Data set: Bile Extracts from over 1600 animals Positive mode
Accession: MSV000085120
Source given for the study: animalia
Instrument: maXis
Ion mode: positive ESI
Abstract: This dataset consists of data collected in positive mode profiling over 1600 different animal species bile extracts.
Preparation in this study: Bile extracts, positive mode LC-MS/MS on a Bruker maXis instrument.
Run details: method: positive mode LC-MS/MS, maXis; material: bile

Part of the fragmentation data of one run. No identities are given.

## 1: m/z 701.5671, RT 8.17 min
m/z:
121.0685; 125.0033; 135.0160; 158.9671; 184.0091; 184.0738; 185.0777; 209.1141; 226.9498; 263.1251; 265.1294; 275.1273; 326.1651; 347.2188; 362.9273; 451.2624; 699.4578
intensity:
0.02; 0.02; 0.02; 0.03; 0.03; 1.00; 0.03; 0.16; 0.06; 0.11; 0.02; 0.02; 0.02; 0.02; 0.02; 0.02; 0.02

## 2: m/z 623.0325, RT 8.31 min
m/z:
216.9218; 287.9474; 289.9388; 290.9152; 331.9451; 333.9475; 351.9591; 352.9450; 353.9565; 373.9701; 393.9691; 413.9633; 415.9749; 455.9846; 457.9758; 475.9982; 477.9963; 539.9196; 540.0056; 541.0106; 558.0099; 623.0294
intensity:
0.08; 0.08; 0.08; 0.07; 0.11; 0.07; 0.12; 0.11; 0.07; 0.08; 0.32; 0.21; 0.23; 0.20; 0.08; 0.19; 0.32; 0.10; 0.80; 0.11; 0.21; 1.00

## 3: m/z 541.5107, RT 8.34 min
m/z:
97.0629; 103.0724; 107.0866; 117.0928; 121.0958; 135.0042; 146.9836; 149.1230; 158.9694; 184.8840; 200.9516; 215.2014; 232.0760; 256.2454; 256.2685; 271.2583; 272.2661; 284.2941; 285.3087; 311.2946; 312.2914; 410.8062
intensity:
0.04; 0.10; 0.04; 0.06; 0.06; 0.09; 0.04; 0.03; 0.05; 0.04; 0.36; 0.04; 0.03; 0.05; 0.05; 1.00; 0.36; 0.04; 0.04; 0.06; 0.05; 0.03

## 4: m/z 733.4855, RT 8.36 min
m/z:
96.0918; 184.0249; 184.0735; 185.0742; 200.9562; 209.1147; 210.1210; 226.9425; 237.1442; 238.1416; 263.1262; 264.1328; 291.1510; 292.1497; 293.1461; 293.1763; 321.1661; 363.2115; 365.2337; 393.2535; 395.8697; 731.5242
intensity:
0.02; 0.03; 1.00; 0.03; 0.03; 0.24; 0.02; 0.04; 0.48; 0.06; 0.04; 0.04; 0.07; 0.02; 0.01; 0.03; 0.02; 0.02; 0.02; 0.02; 0.02; 0.02

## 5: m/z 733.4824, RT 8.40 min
m/z:
104.1083; 124.9967; 158.9746; 184.0729; 185.0716; 200.9549; 209.1148; 210.1170; 226.9459; 227.1257; 237.1462; 238.1138; 238.1538; 263.1221; 265.1441; 270.9734; 291.1533; 292.1559; 293.1670; 323.1794; 326.8867; 393.2611
intensity:
0.02; 0.02; 0.04; 1.00; 0.07; 0.03; 0.36; 0.07; 0.02; 0.02; 0.44; 0.02; 0.06; 0.09; 0.03; 0.02; 0.18; 0.03; 0.02; 0.02; 0.02; 0.03

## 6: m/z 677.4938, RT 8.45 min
m/z:
181.0878; 200.9513; 209.1159; 210.1193; 221.1159; 226.9492; 235.1303; 236.1232; 248.1403; 261.1439; 265.1414; 295.1554; 333.2395; 334.2218; 335.2523; 336.9287; 349.2310; 365.1302; 365.2259; 367.2203; 491.3580; 675.4824
intensity:
0.07; 0.56; 1.00; 0.19; 0.47; 0.07; 0.82; 0.09; 0.12; 0.08; 0.42; 0.12; 0.18; 0.09; 0.13; 0.15; 0.10; 0.07; 0.19; 0.08; 0.08; 0.14

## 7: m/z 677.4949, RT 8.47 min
m/z:
184.0702; 200.9531; 209.1166; 210.1153; 221.1133; 223.1313; 235.1293; 236.1249; 248.1401; 249.1378; 261.2124; 263.1574; 265.1084; 265.1395; 277.1363; 295.1536; 333.2406; 335.2464; 336.9182; 365.2282; 366.2364; 675.4721
intensity:
0.09; 0.82; 0.97; 0.21; 0.78; 0.09; 1.00; 0.19; 0.34; 0.17; 0.11; 0.10; 0.15; 0.55; 0.10; 0.33; 0.31; 0.17; 0.11; 0.53; 0.09; 0.09

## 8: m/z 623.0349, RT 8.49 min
m/z:
216.9228; 226.9508; 248.9849; 269.9407; 289.9120; 289.9439; 331.9539; 351.9647; 393.9658; 413.9830; 415.9751; 436.9633; 455.9933; 457.9772; 475.9808; 477.9916; 478.9887; 540.0037; 541.0114; 558.0151; 559.0099; 623.0290
intensity:
0.06; 0.08; 0.08; 0.07; 0.06; 0.13; 0.19; 0.08; 0.24; 0.16; 0.11; 0.06; 0.22; 0.07; 0.16; 0.35; 0.08; 1.00; 0.11; 0.35; 0.07; 0.97

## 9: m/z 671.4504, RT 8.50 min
m/z:
109.0960; 134.9944; 174.9561; 184.8925; 193.1544; 200.9530; 208.8886; 209.1144; 216.9218; 226.9493; 237.1169; 245.9809; 252.8468; 273.1093; 275.1278; 333.2330; 345.1950; 348.2379; 361.1895; 365.2302; 387.2442; 671.4489
intensity:
0.05; 0.04; 0.06; 0.06; 0.04; 0.11; 0.05; 0.19; 0.07; 0.10; 0.05; 0.05; 0.07; 0.05; 0.05; 0.07; 0.04; 0.04; 0.10; 0.05; 0.08; 1.00

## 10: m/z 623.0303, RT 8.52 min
m/z:
186.9561; 245.9326; 287.9486; 289.9339; 290.9287; 331.9468; 351.9467; 352.9491; 353.9472; 373.9673; 393.9691; 413.9727; 415.9496; 455.9890; 475.9583; 476.0002; 477.9853; 478.9908; 540.0084; 541.0139; 558.0182; 623.0283
intensity:
0.07; 0.08; 0.13; 0.11; 0.11; 0.11; 0.11; 0.08; 0.10; 0.08; 0.25; 0.17; 0.16; 0.21; 0.07; 0.30; 0.39; 0.09; 0.90; 0.13; 0.31; 1.00

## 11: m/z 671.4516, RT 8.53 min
m/z:
128.9505; 135.0023; 189.0831; 200.9476; 209.1205; 226.9357; 247.0975; 260.9473; 289.1465; 293.1520; 333.2100; 333.2392; 347.2335; 361.2014; 369.2354; 381.1493; 387.2566; 398.2337; 668.4547; 671.4468
intensity:
0.05; 0.10; 0.08; 0.14; 0.07; 0.05; 0.05; 0.04; 0.08; 0.05; 0.05; 0.05; 0.05; 0.09; 0.05; 0.04; 0.04; 0.05; 0.05; 1.00

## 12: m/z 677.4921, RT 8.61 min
m/z:
135.0067; 195.0932; 200.9530; 209.1126; 210.1174; 221.1132; 222.1136; 226.9454; 235.1306; 236.1326; 237.1333; 264.1317; 265.1356; 270.9769; 295.1500; 296.1572; 333.2362; 336.9210; 349.2405; 365.2265; 675.4969; 677.5013
intensity:
0.09; 0.10; 0.81; 0.86; 0.15; 0.52; 0.08; 0.09; 0.56; 0.09; 0.09; 0.21; 0.18; 0.12; 1.00; 0.16; 0.18; 0.11; 0.09; 0.25; 0.11; 0.09
